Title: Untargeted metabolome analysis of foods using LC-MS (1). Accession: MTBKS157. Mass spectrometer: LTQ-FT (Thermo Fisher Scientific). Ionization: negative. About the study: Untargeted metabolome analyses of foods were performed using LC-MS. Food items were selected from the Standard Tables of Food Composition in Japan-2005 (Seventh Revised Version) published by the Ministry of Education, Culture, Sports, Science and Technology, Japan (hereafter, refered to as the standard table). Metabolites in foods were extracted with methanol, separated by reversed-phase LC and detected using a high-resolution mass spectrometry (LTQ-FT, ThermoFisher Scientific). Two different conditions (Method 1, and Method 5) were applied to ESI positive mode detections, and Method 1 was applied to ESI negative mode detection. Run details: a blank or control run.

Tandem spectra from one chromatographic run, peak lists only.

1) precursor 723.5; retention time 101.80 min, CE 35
253.3 927
297.2 211
315.0 999
387.5 108
401.4 123
550.8 84
572.6 79
618.1 111
645.0 74
649.7 132
651.4 88
655.4 146
677.5 127
679.1 241
685.4 113
687.5 90
704.3 146
705.5 450

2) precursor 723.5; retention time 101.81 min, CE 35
228.9 128
238.4 177
253.3 955
254.5 161
297.1 197
298.2 174
315.1 635
316.1 584
327.5 153
329.7 145
562.1 291
636.7 170
647.7 142
661.7 269
663.6 189
679.6 172
705.7 999
706.5 268

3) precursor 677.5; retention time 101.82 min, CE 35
223.0 171
269.1 258
379.3 169
421.5 176
449.4 164
474.5 143
479.5 121
571.7 235
593.0 121
596.1 135
609.6 392
613.1 999
615.8 573
617.0 138
631.3 620
633.7 309
658.6 240
659.6 946

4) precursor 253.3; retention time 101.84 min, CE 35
191.1 11
209.2 33
211.2 12
225.2 380
235.3 77
237.3 999

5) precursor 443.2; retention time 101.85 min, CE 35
179.0 190
183.2 127
241.3 128
277.2 424
309.2 128
335.5 127
337.4 160
353.4 466
355.3 192
380.2 172
382.8 236
383.6 164
387.4 999
388.8 259
389.4 304
407.4 750
424.5 330
425.4 598

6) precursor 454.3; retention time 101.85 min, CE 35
391.6 18
407.4 999
408.4 909
409.5 11
435.0 60
436.1 91
439.3 10

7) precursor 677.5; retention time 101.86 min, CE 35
269.4 133
271.5 166
311.2 87
323.1 133
326.3 162
477.5 103
515.2 132
591.6 99
593.2 242
609.4 142
613.3 380
615.9 595
617.5 179
623.7 163
631.7 88
633.7 354
641.5 275
659.8 999

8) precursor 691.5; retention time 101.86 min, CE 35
283.7 171
299.7 128
361.0 137
421.3 132
557.8 149
564.7 209
591.8 134
600.7 168
607.9 149
612.8 154
629.5 268
631.6 169
644.7 299
645.8 713
647.2 322
655.3 731
661.9 200
673.6 999

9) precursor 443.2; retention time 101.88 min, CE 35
213.2 147
237.1 124
255.5 87
257.3 84
259.2 94
269.3 193
277.2 92
335.2 160
352.6 110
353.4 736
355.2 241
383.3 297
387.5 999
389.5 90
399.3 428
407.3 473
424.3 387
425.4 197

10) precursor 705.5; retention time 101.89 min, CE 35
297.3 41
299.3 999
377.3 43
478.4 41
547.6 59
552.9 50
563.7 44
619.1 36
644.7 45
645.7 55
647.9 74
653.5 107
663.9 41
669.3 50
671.4 163
679.8 36
688.9 123
689.6 296

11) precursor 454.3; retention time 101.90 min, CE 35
391.5 22
407.4 999
408.4 984
409.3 17
410.4 11
435.3 110
436.3 54

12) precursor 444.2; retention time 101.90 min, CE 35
179.0 91
255.4 259
275.1 94
313.3 103
337.4 117
353.5 205
354.4 93
387.4 999
388.5 201
389.4 415
399.2 412
400.4 100
401.6 138
407.3 122
408.5 142
416.2 81
425.3 251
426.2 212

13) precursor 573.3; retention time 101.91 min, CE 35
519.5 999
520.3 11
527.3 13
528.4 11
529.2 19
530.1 11
537.3 18
542.6 10
554.3 21
555.5 44

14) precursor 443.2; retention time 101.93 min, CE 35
255.3 245
277.4 448
337.4 250
339.3 201
353.3 718
355.2 295
371.3 182
381.4 213
382.6 358
383.5 175
387.4 999
389.3 183
398.5 200
399.3 370
407.4 706
424.4 294
425.3 468
437.1 164

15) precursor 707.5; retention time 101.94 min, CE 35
297.5 34
299.3 999
358.9 65
407.4 42
473.5 52
509.2 39
593.3 42
605.9 39
617.7 64
638.5 42
647.8 39
653.7 128
661.2 80
663.6 80
669.2 36
671.2 57
688.9 215
689.9 203

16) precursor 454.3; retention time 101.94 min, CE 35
200.9 11
391.5 34
407.3 817
408.4 999
409.4 14
410.5 15
435.2 108
436.2 49

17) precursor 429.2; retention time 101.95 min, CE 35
158.9 131
160.1 103
178.9 194
219.2 97
263.2 203
325.3 227
339.3 786
341.4 999
343.3 189
357.4 396
369.4 171
383.5 84
385.4 157
393.4 104
399.4 96
410.5 147
411.2 829
412.0 116

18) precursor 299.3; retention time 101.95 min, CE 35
130.0 17
171.1 24
186.0 16
225.3 27
232.2 29
237.3 34
239.4 27
240.2 17
253.2 999
254.4 321
255.4 164
256.2 125
269.2 21
281.3 421
282.2 184
283.1 41
284.1 173
285.0 34

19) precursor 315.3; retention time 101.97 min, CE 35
187.2 11
253.3 999
255.2 12
279.0 13
297.4 737

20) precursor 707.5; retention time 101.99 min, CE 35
297.3 72
298.1 83
299.3 999
341.4 78
359.2 89
377.3 44
455.9 94
467.7 65
537.3 48
565.9 62
611.9 62
627.5 62
647.5 46
653.6 318
661.3 176
663.5 79
671.3 77
689.9 580

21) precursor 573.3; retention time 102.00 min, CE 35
458.6 12
511.6 11
513.4 11
519.5 999
528.5 13
529.4 10
537.6 20
555.5 57
556.2 13

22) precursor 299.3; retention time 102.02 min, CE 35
100.1 39
183.2 36
185.2 64
186.0 33
187.4 37
199.3 31
237.0 110
239.3 40
241.3 35
253.3 847
254.3 999
255.3 271
257.0 39
263.4 55
267.2 40
280.4 134
281.2 558
283.1 297

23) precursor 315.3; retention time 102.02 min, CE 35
187.0 13
253.3 999
269.4 13
271.3 15
296.2 20
297.3 836

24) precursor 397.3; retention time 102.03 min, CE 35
170.9 30
223.0 56
253.2 34
309.0 49
317.4 34
325.5 584
329.4 24
333.2 101
335.4 205
337.3 70
339.4 68
343.4 999
351.5 66
353.1 198
355.4 43
361.4 64
379.2 507
380.5 77

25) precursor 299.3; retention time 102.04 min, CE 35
184.9 36
186.1 54
198.3 34
215.9 38
225.2 32
238.2 50
243.1 52
253.3 999
254.3 445
255.4 279
256.3 123
263.4 82
264.3 30
279.4 42
281.3 380
282.3 388
283.2 90
284.1 157

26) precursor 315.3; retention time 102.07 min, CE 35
187.2 12
226.9 15
253.3 999
255.2 20
271.2 35
279.2 13
297.3 782

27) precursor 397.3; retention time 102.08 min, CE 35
148.8 40
223.4 44
278.3 60
281.2 30
283.4 52
309.3 28
325.4 999
329.2 37
334.7 79
335.6 333
339.4 159
343.4 713
353.3 253
359.3 47
361.4 74
368.5 34
370.6 33
379.3 773

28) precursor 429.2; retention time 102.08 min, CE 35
219.0 78
263.1 145
321.5 79
325.3 125
339.3 762
341.3 650
349.1 71
357.3 131
368.4 69
369.4 111
371.3 99
382.2 82
383.3 77
384.2 69
385.2 67
387.3 89
397.3 99
411.2 999

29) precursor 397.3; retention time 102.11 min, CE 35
157.1 34
169.1 43
241.3 35
273.3 38
277.2 63
297.2 34
309.2 79
310.9 52
325.3 406
334.7 60
335.5 182
339.3 252
343.4 999
351.3 299
353.2 305
361.3 55
377.6 72
379.3 621

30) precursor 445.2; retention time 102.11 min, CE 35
201.1 208
211.3 351
261.3 407
277.2 289
339.3 373
353.4 799
354.3 222
355.3 358
381.1 797
382.4 361
388.5 999
389.3 599
401.5 916
407.3 195
409.3 588
426.4 330
427.3 920
429.6 210
